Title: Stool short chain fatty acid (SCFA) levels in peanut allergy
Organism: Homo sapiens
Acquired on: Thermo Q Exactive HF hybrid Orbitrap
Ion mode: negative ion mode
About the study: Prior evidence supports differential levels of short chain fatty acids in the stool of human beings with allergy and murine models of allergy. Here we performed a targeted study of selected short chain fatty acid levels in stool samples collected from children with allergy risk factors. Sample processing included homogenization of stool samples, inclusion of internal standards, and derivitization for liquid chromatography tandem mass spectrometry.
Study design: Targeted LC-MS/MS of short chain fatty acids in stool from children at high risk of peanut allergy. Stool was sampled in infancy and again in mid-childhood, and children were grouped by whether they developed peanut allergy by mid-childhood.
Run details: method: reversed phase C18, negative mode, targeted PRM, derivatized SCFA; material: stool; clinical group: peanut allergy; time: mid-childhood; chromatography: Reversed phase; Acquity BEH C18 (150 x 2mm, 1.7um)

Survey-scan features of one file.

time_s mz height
593 353.200 1.6e4
593 154.995 6.5e3
593 214.107 8.3e3
593 319.889 7.4e3
594 320.903 9.0e3
594 297.061 2.8e4
594 180.929 8.7e3
594 328.130 6.4e3
594 325.166 2.8e4
595 379.176 1.6e4
595 431.228 1.0e4
595 273.170 7.9e3
595 312.935 6.4e3
595 252.883 6.3e3
595 439.140 1.8e4
595 174.996 1.6e4
595 403.878 7.5e3
595 339.908 6.6e3
595 381.192 1.6e4
595 169.833 9.0e3
595 313.111 8.2e3
595 394.891 7.2e3
595 288.914 6.4e3
595 335.186 8.9e3
595 385.939 7.3e3
595 264.118 6.7e3
595 244.985 6.3e3
596 322.904 7.7e3
596 197.027 6.7e3
597 385.133 2.0e4
597 385.169 1.9e4
597 215.165 8.7e3
597 257.175 9.7e3
597 313.128 8.5e3
597 411.893 6.9e3
597 485.069 6.9e3
597 393.893 6.8e3
598 336.175 2.8e4
598 312.135 2.1e4
598 381.114 7.2e3
